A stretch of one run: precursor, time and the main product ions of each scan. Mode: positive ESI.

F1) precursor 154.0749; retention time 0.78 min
87.0257(50) 96.0323(53) 97.0347(32)
105.0382(110) 106.9895(27) 114.0446(31)
114.9977(26) 117.0385(25) 118.0949(27)
125.0562(63) 125.1125(28) 132.0426(25)
133.0152(51) 134.0600(51) 134.9401(25)
141.0488(34) 151.0264(91) 154.0746(999)

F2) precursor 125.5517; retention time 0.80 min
84.9599(582) 87.0269(953) 96.0532(555)
99.0038(619) 101.0337(628) 105.0408(467)
106.9892(472) 107.9697(632) 113.0335(550)
114.0425(999) 115.0147(600) 117.0183(555)
117.0369(541)

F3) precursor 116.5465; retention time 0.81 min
74.9752(111) 87.1142(110) 96.0334(85)
99.0780(134) 105.0387(538) 114.0432(999)
115.0063(357)

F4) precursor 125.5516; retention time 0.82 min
87.0278(253) 89.9659(443) 105.0394(999)
114.0460(492) 115.0040(352) 116.9863(300)

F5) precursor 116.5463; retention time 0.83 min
87.0307(288) 96.0330(432) 96.9977(311)
105.0373(774) 105.0911(48) 112.9895(113)
114.0433(999)

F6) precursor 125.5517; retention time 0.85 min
84.9610(999) 88.9528(91) 89.9590(315)
96.0313(363) 102.9870(166) 105.0448(433)
114.0409(297) 115.0019(315) 119.0351(194)

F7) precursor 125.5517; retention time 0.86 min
80.9947(562) 84.9564(482) 96.0344(492)
97.0078(442) 105.0381(969) 108.9888(743)
114.0438(999) 115.0056(171) 117.0465(602)

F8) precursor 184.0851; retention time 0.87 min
96.9948(48) 115.0032(53) 117.0385(236)
120.9771(28) 125.9853(67) 126.0458(678)
135.0486(316) 141.9563(127) 154.0719(189)
154.1038(55) 154.9627(84) 156.9764(82)
159.9736(49) 162.0085(130) 163.0396(87)
166.9615(47) 174.9875(80) 184.0875(999)

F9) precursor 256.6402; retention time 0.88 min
96.0340(552) 123.0542(223) 133.0861(320)
157.0929(209) 164.9312(341) 173.0486(559)
188.1263(545) 189.0630(199) 190.0964(649)
191.0563(512) 199.0995(241) 206.1376(283)
209.0690(999) 236.9437(429) 237.9506(197)
239.1486(964) 240.1564(197) 255.0405(216)

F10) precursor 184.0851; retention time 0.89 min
96.0310(82) 104.0278(60) 114.0435(62)
117.0400(402) 125.0507(87) 125.9940(65)
126.0433(738) 126.0888(57) 128.0538(93)
133.9810(87) 135.0507(159) 141.9592(113)
155.0270(57) 155.0755(72) 159.9672(161)
161.0697(68) 175.9544(88) 184.0853(999)

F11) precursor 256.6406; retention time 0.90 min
103.0579(332) 132.0656(446) 133.0861(473)
138.0650(446) 151.0291(305) 157.0816(574)
171.0376(724) 188.1278(999) 189.0495(275)
190.1377(371) 191.0547(963) 192.9878(389)
198.9261(302) 209.0708(595) 215.0100(356)
234.9511(697) 239.1495(990) 254.9582(293)

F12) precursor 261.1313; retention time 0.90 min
115.0150(23) 156.0661(25) 189.0380(12)
191.0567(35) 192.0601(19) 193.0519(14)
196.9185(14) 203.0797(17) 207.0457(14)
210.0729(24) 219.0563(90) 219.1667(20)
220.0009(17) 220.0560(16) 237.0632(120)
238.0691(50) 249.9415(19) 261.1307(999)

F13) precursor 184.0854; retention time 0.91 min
84.9600(75) 105.0441(68) 106.9183(35)
113.9653(39) 117.0404(218) 126.0429(999)
127.0445(95) 135.0524(145) 142.9910(75)
144.0262(71) 145.0146(40) 148.9761(82)
151.0729(47) 154.0737(212) 165.0030(38)
184.0865(379)

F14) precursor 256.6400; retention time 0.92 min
103.0367(274) 132.0065(269) 133.0858(269)
141.0706(324) 147.0701(302) 154.0567(387)
173.0496(524) 182.0884(233) 188.1285(955)
190.0948(930) 191.0555(999) 209.0706(403)
218.9453(338) 232.9260(285) 236.9480(639)
239.1458(675) 240.1313(269) 240.1581(414)

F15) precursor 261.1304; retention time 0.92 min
118.0873(24) 137.0664(20) 189.0431(27)
191.0643(42) 203.0758(20) 209.0669(26)
209.9551(22) 213.0611(25) 215.0433(20)
217.0889(28) 219.0540(82) 224.9376(38)
237.0644(169) 238.0621(41) 239.0734(24)
243.1302(61) 259.1465(21) 261.1299(999)

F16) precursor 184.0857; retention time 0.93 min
102.0894(90) 117.0411(253) 124.9911(85)
125.9615(67) 125.9819(69) 126.0435(997)
135.0485(246) 143.9957(163) 146.0170(61)
154.0709(47) 162.0075(141) 174.9653(106)
184.0861(999)

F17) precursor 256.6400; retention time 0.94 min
133.0195(290) 133.1053(141) 138.0648(166)
146.0854(221) 157.0839(127) 173.0495(333)
176.9801(190) 187.0654(152) 188.1293(818)
190.0953(500) 191.0563(489) 209.0676(201)
216.9371(100) 218.9438(163) 234.9489(100)
236.9495(262) 236.9947(147) 239.1460(999)

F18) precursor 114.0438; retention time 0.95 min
96.0301(243) 105.0388(999) 105.9790(45)
105.9915(34)

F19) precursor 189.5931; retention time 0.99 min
124.9998(248) 125.9844(272) 134.9411(426)
137.0128(321) 143.9984(767) 146.0442(248)
152.9514(309) 162.0084(999) 172.9924(581)
173.0479(390)

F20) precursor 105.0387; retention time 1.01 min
105.0390(999) 105.5383(368)

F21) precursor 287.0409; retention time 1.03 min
114.0437(37) 116.0477(34) 125.0533(68)
127.9311(36) 154.0754(999) 157.0840(115)
164.1016(34) 175.0902(41) 182.0642(32)
189.0420(32) 207.0318(34) 221.1230(34)
241.0322(137) 259.0448(96) 260.0509(56)
269.0382(33) 269.1575(159) 270.1535(42)

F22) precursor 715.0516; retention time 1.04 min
332.8642(266) 351.8697(122) 370.9728(174)
374.8181(138) 392.8321(999) 410.8401(221)
428.8537(471) 446.8642(436) 447.8557(134)
464.8742(248) 466.8990(129) 466.9660(206)
468.9573(126) 484.9752(226) 502.9832(155)
580.9588(772) 581.9631(362) 582.9660(217)

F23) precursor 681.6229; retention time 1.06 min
105.0356(61) 115.0062(61) 154.0749(999)
154.1142(69) 221.1225(76) 307.1432(118)
310.8315(62) 350.0186(54) 360.8791(55)
367.8760(67) 435.4027(53) 436.8533(53)
506.8663(80) 547.5311(509) 548.0239(112)
556.5225(125) 565.5501(65) 614.5839(50)

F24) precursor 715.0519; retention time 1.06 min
368.8818(184) 388.9833(400) 392.8301(296)
410.8404(372) 411.8453(190) 428.8549(393)
430.8555(263) 446.8695(415) 464.8764(377)
465.8735(227) 466.9589(300) 484.9641(230)
485.9869(219) 502.9927(197) 562.9615(265)
580.9604(999) 581.9575(425) 582.9580(308)

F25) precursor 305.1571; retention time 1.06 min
95.0811(58) 165.0369(56) 191.0573(123)
193.0500(54) 202.9862(49) 209.0668(68)
211.0667(97) 223.0708(50) 230.9384(64)
237.0728(54) 258.0700(48) 258.9283(66)
261.0767(54) 266.9572(54) 272.1728(74)
287.0424(96) 295.0356(92) 305.1585(999)

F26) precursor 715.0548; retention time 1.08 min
332.8695(211) 388.9802(183) 392.8367(181)
394.8244(196) 410.8383(239) 428.8516(604)
430.9284(114) 446.8645(294) 447.8641(138)
464.8774(440) 466.9556(192) 484.9711(115)
485.9697(186) 562.9479(117) 580.9602(999)
581.9542(287) 582.9609(233) 599.0601(117)

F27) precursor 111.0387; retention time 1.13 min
74.9732(552) 84.9610(408) 88.0213(730)
96.0086(138) 97.0295(302) 98.9582(480)
100.0343(999)

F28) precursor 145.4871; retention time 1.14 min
85.8714(228) 98.0495(353) 100.9881(151)
106.0379(182) 115.0082(184) 115.9775(307)
125.0969(192) 126.9983(297) 128.0184(248)
133.9784(999) 134.9372(261) 137.0587(172)
142.9836(648)

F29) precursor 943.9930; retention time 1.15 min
157.0818(17) 442.4943(103) 469.7154(8)
520.9686(50) 615.7817(23) 739.7795(42)
759.3779(45) 789.9958(27) 801.0317(38)
830.9207(18) 899.5611(20) 943.9951(999)

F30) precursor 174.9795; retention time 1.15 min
106.9908(191) 107.0210(328) 125.0039(197)
125.0533(299) 138.9606(226) 144.0279(541)
151.0276(359) 154.0580(531) 154.0790(999)
156.9754(971) 170.0470(108)

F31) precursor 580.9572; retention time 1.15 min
305.8351(268) 350.8753(215) 368.8741(272)
374.8244(391) 396.8994(241) 410.8383(843)
428.8535(528) 429.8484(279) 430.8470(220)
439.8506(237) 446.8647(866) 466.8721(237)
466.9599(455) 482.8999(270) 484.9666(466)
539.7557(206) 556.5479(211) 580.9508(999)

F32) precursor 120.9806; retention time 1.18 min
79.0167(47) 84.9598(999) 84.9957(94)
97.0285(96) 120.9803(204)

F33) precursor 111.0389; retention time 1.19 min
79.0152(209) 88.0266(738) 97.0309(999)
109.0271(398)

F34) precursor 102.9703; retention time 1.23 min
84.9600(999) 85.9639(68) 88.0250(130)
97.0277(113) 100.0358(125) 102.9719(105)

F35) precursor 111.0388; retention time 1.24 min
74.9777(999) 88.0220(566) 90.0037(477)
97.0290(910)

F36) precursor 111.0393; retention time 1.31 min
79.0195(899) 88.0187(999) 88.1183(142)
96.0109(758) 97.0278(283) 98.0280(816)

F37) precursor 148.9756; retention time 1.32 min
78.0249(514) 84.9632(669) 102.9688(489)
114.0003(146) 114.0479(321) 117.0506(420)
120.9833(364) 122.0153(86) 126.0439(999)
130.0089(562) 133.0145(660)

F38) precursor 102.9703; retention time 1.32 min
81.6633(40) 84.9591(999) 99.5291(110)
102.9703(202)

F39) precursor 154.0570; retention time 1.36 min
106.9944(43) 107.0148(28) 114.0451(29)
115.0067(36) 116.9782(32) 123.0428(41)
131.0036(36) 132.0421(50) 134.0580(37)
134.9754(40) 136.9546(29) 141.0501(139)
154.0586(999)

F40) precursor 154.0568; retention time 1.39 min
105.0385(43) 106.9969(58) 113.9612(41)
119.0376(52) 121.0306(51) 124.9987(44)
125.9714(84) 130.9954(61) 132.0446(335)
149.0153(55) 154.0558(999)

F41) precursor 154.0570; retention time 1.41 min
96.0378(69) 98.9728(37) 110.0305(133)
112.9875(54) 114.0411(53) 118.9994(38)
119.0381(72) 125.0011(93) 133.0179(10)
133.9798(78) 136.0733(18) 141.0477(49)
154.0566(999)

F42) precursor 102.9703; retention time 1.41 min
84.9602(999) 88.0232(147) 91.0221(134)
97.0296(289) 99.0251(180) 100.0323(97)
102.9711(182)

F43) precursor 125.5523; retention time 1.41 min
80.9914(482) 89.9629(856) 97.0105(785)
97.0683(535) 99.0094(937) 102.9723(705)
105.0360(945) 106.9963(580) 107.9726(999)
107.9905(642)

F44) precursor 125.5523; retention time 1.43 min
84.9605(999) 95.0251(536) 97.0063(371)
106.9686(635) 115.0127(595) 115.0494(675)
117.0551(953)

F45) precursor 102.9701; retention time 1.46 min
76.9808(99) 79.0190(233) 84.9599(999)
85.9629(62) 88.0239(401) 90.0169(72)
100.0349(94) 102.9687(220)

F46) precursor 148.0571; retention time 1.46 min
88.9512(106) 96.0336(226) 102.9676(138)
105.0024(149) 105.0424(314) 113.0384(100)
115.0101(98) 117.0416(277) 130.0017(118)
131.0699(166) 139.0500(999) 140.0538(161)
142.9830(200) 148.0583(426)

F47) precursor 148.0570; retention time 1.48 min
88.9308(139) 88.9520(85) 102.9699(122)
105.0379(207) 117.0504(200) 118.9962(29)
130.9656(157) 138.0477(152) 139.0528(999)
139.0981(171) 148.0552(582)

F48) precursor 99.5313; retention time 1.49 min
79.0182(957) 88.0218(999) 97.0266(863)

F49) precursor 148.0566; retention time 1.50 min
84.9595(257) 105.0381(351) 106.9415(294)
106.9631(304) 117.0509(327) 126.0484(294)
130.0102(197) 132.0039(264) 134.9727(194)
135.0498(388) 136.1752(94) 139.0519(999)
142.9812(234) 148.0526(301)

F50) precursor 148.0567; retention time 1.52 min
88.9522(105) 96.0363(137) 102.9705(91)
102.9845(50) 109.9062(52) 114.0409(234)
116.9359(171) 125.0026(187) 128.9720(171)
129.0265(187) 129.9541(36) 131.0117(58)
133.0163(177) 139.0532(999) 148.0549(578)

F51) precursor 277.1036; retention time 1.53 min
163.0263(52) 198.9314(67) 199.0008(49)
215.8836(67) 219.0588(81) 230.9319(52)
234.9528(105) 237.0671(103) 242.9251(54)
250.9440(70) 254.9557(60) 256.0518(57)
258.9758(43) 260.9125(77) 261.9322(53)
266.9522(99) 269.9195(100) 277.1034(999)

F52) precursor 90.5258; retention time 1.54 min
79.5178(379) 88.0229(999)

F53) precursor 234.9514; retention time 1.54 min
97.1130(91) 105.0703(80) 112.9872(71)
133.0181(94) 180.9166(103) 189.0442(106)
191.0567(169) 193.9429(96) 198.9311(217)
206.9813(58) 207.0342(144) 209.0641(113)
209.0973(76) 210.1916(28) 216.9438(58)
219.0552(347) 221.9445(125) 234.9520(999)

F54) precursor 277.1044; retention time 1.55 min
177.0140(61) 179.0348(46) 198.9275(75)
212.9199(91) 214.9224(47) 217.1093(53)
220.9090(71) 234.9487(209) 248.9479(56)
251.0806(75) 251.9093(50) 252.9573(95)
253.9682(47) 257.9694(123) 266.9499(103)
269.9203(115) 275.1140(68) 277.1050(999)

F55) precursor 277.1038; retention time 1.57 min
194.9115(66) 196.9080(54) 207.0514(63)
216.9431(53) 225.0761(43) 230.9349(47)
233.0740(107) 234.9531(178) 237.0606(70)
237.0914(37) 248.9399(78) 249.9411(39)
249.9892(49) 251.0729(48) 252.9518(42)
258.9287(64) 269.9221(90) 277.1055(999)

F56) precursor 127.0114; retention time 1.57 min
84.9612(959) 96.0325(357) 105.0420(887)
108.0092(648) 108.9573(999) 110.0517(278)
114.0441(833) 115.0079(595)

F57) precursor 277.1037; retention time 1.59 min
147.1142(41) 198.9289(46) 203.9129(41)
215.8912(40) 216.9370(61) 225.0249(43)
234.9544(158) 235.9474(69) 236.9499(73)
248.9389(114) 251.0765(53) 251.8792(39)
251.9073(44) 252.9595(78) 255.0094(45)
257.9665(56) 266.9536(121) 277.1043(999)

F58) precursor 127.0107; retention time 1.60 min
84.9585(999) 89.9616(350) 96.0334(519)
102.9705(282) 105.0406(936) 114.0448(519)
118.0068(476) 127.0105(472)

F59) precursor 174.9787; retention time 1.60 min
106.9936(300) 114.0881(208) 154.0569(999)
154.9578(116) 156.9754(685) 157.9697(191)
158.0049(481) 158.9705(228)

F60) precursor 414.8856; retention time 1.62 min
123.0826(259) 154.0821(242) 157.0864(325)
212.0858(303) 228.1224(261) 280.9016(231)
308.8494(314) 314.8496(501) 332.8518(333)
342.8636(358) 350.8781(303) 368.8757(999)
378.8696(427) 388.8800(597) 389.8587(281)
396.8773(418) 409.9702(352) 414.8909(553)

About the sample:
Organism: Homo sapiens
Acquired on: maXis
Sample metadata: extract: ethanol-water 1:1; method: C18 reverse phase, ESI positive, maXis; clinical group: healthy; material: facial skin swab
Data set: Shiseido skin samples
Keywords: skin, beauty products
